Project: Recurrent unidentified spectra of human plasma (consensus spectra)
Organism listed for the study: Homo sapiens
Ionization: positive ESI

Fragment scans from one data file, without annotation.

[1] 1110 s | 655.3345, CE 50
| m/z | rel. int. |
|---|---|
| 70.065 | 100 |
| 110.071 | 34 |
| 86.096 | 14 |
| 104.052 | 9 |
| 56.049 | 8 |
| 263.139 | 8 |
| 155.081 | 8 |
| 213.087 | 8 |
| 127.086 | 7 |
| 72.080 | 5 |
| 61.010 | 5 |
| 120.080 | 4 |
| 71.068 | 4 |
| 310.139 | 4 |
| 115.086 | 4 |
| 112.087 | 4 |
| 185.092 | 3 |
| 246.090 | 3 |

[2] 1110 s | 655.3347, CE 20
| m/z | rel. int. |
|---|---|
| 70.065 | 100 |
| 86.097 | 79 |
| 263.139 | 41 |
| 104.053 | 35 |
| 577.275 | 27 |
| 155.082 | 20 |
| 539.587 | 16 |
| 577.777 | 16 |
| 539.922 | 16 |
| 464.213 | 15 |
| 246.091 | 9 |
| 540.256 | 8 |
| 110.072 | 7 |
| 56.050 | 7 |
| 264.142 | 7 |
| 488.230 | 7 |
| 578.278 | 6 |
| 71.068 | 6 |
| 527.742 | 6 |
| 458.246 | 5 |
| 528.241 | 5 |
| 401.705 | 5 |
| 488.564 | 4 |
| 127.086 | 4 |
| 310.139 | 4 |
| 465.216 | 4 |
| 72.081 | 4 |
| 387.707 | 3 |

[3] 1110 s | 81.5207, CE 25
| m/z | rel. int. |
|---|---|
| 56.965 | 100 |
| 54.034 | 4 |
| 79.018 | 3 |

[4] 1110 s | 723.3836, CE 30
| m/z | rel. int. |
|---|---|
| 239.114 | 100 |
| 352.198 | 33 |
| 195.088 | 29 |
| 167.093 | 20 |
| 222.088 | 16 |
| 110.072 | 15 |
| 86.097 | 13 |
| 211.120 | 12 |
| 182.081 | 12 |
| 70.066 | 11 |
| 240.118 | 11 |
| 166.062 | 9 |
| 136.076 | 8 |
| 157.134 | 7 |
| 129.102 | 7 |
| 423.235 | 7 |
| 350.182 | 6 |
| 221.104 | 6 |
| 353.201 | 6 |
| 223.156 | 6 |
| 251.150 | 5 |
| 165.055 | 5 |
| 293.114 | 4 |
| 204.077 | 4 |
| 122.071 | 4 |
| 185.129 | 4 |
| 84.081 | 3 |
| 102.055 | 3 |
| 178.061 | 3 |
| 334.188 | 3 |

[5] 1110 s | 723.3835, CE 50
| m/z | rel. int. |
|---|---|
| 70.066 | 100 |
| 110.072 | 61 |
| 86.097 | 47 |
| 239.114 | 34 |
| 136.076 | 29 |
| 84.081 | 28 |
| 167.093 | 24 |
| 195.088 | 24 |
| 129.103 | 20 |
| 122.072 | 19 |
| 233.129 | 14 |
| 211.119 | 12 |
| 115.087 | 10 |
| 84.045 | 10 |
| 222.088 | 8 |
| 102.055 | 8 |
| 166.061 | 8 |
| 112.087 | 8 |
| 157.134 | 7 |
| 352.198 | 7 |
| 223.156 | 7 |
| 141.102 | 7 |
| 150.066 | 6 |
| 221.104 | 6 |
| 108.056 | 6 |
| 178.134 | 5 |
| 95.061 | 5 |
| 268.141 | 5 |
| 165.055 | 5 |
| 225.171 | 5 |
| 71.069 | 5 |
| 83.061 | 4 |
| 166.098 | 4 |
| 182.081 | 4 |
| 193.109 | 4 |
| 178.061 | 4 |

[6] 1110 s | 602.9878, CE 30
| m/z | rel. int. |
|---|---|
| 239.114 | 100 |
| 136.076 | 57 |
| 182.081 | 49 |
| 195.088 | 42 |
| 86.097 | 39 |
| 165.055 | 38 |
| 110.072 | 27 |
| 352.198 | 26 |
| 167.093 | 26 |
| 70.065 | 25 |
| 222.087 | 23 |
| 157.134 | 21 |
| 102.055 | 20 |
| 84.045 | 16 |
| 129.102 | 16 |
| 84.081 | 16 |
| 70.029 | 16 |
| 211.119 | 15 |
| 166.061 | 13 |
| 293.113 | 12 |
| 240.118 | 11 |
| 221.104 | 10 |
| 251.150 | 10 |
| 301.118 | 9 |
| 223.156 | 9 |
| 233.129 | 9 |
| 302.122 | 8 |
| 204.077 | 8 |
| 185.128 | 8 |
| 301.154 | 7 |
| 122.071 | 7 |
| 247.108 | 7 |
| 302.158 | 6 |
| 423.234 | 6 |
| 353.202 | 5 |
| 178.061 | 5 |

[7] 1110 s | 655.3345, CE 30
| m/z | rel. int. |
|---|---|
| 70.064 | 100 |
| 263.138 | 57 |
| 110.071 | 29 |
| 86.096 | 27 |
| 104.052 | 16 |
| 155.081 | 15 |
| 213.086 | 10 |
| 127.086 | 9 |
| 56.049 | 9 |
| 264.142 | 8 |
| 310.139 | 6 |
| 72.080 | 6 |
| 488.230 | 5 |
| 71.068 | 4 |
| 464.214 | 4 |
| 488.563 | 4 |
| 312.155 | 4 |
| 246.090 | 3 |

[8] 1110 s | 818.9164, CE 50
| m/z | rel. int. |
|---|---|
| 70.064 | 100 |
| 110.070 | 49 |
| 86.095 | 9 |
| 263.138 | 9 |
| 72.080 | 8 |
| 155.081 | 8 |
| 104.052 | 7 |
| 310.139 | 6 |
| 120.080 | 6 |
| 246.090 | 6 |
| 213.086 | 4 |
| 127.086 | 4 |
| 115.086 | 4 |
| 56.049 | 4 |
| 71.067 | 4 |
| 209.102 | 4 |
| 112.086 | 4 |
| 83.059 | 3 |

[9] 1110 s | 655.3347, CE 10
| m/z | rel. int. |
|---|---|
| 655.334 | 100 |
| 539.588 | 37 |
| 539.922 | 32 |
| 540.256 | 16 |
| 552.971 | 8 |
| 553.306 | 7 |
| 86.096 | 6 |
| 488.229 | 4 |
| 540.591 | 4 |
| 70.064 | 4 |
| 488.564 | 2 |
| 553.640 | 2 |

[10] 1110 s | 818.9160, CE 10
| m/z | rel. int. |
|---|---|
| 818.916 | 100 |
| 577.273 | 1 |

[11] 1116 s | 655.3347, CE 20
| m/z | rel. int. |
|---|---|
| 70.065 | 100 |
| 539.588 | 80 |
| 539.922 | 72 |
| 86.096 | 72 |
| 263.139 | 57 |
| 488.230 | 36 |
| 488.564 | 34 |
| 540.256 | 32 |
| 104.053 | 28 |
| 155.081 | 21 |
| 488.898 | 13 |
| 56.049 | 12 |
| 540.591 | 11 |
| 464.214 | 11 |
| 110.071 | 10 |
| 515.277 | 9 |
| 515.611 | 9 |
| 246.090 | 9 |
| 264.142 | 8 |
| 577.275 | 7 |
| 655.333 | 6 |
| 127.086 | 5 |
| 401.705 | 4 |
| 577.776 | 4 |
| 310.139 | 4 |
| 489.232 | 3 |

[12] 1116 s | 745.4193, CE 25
| m/z | rel. int. |
|---|---|
| 745.419 | 100 |
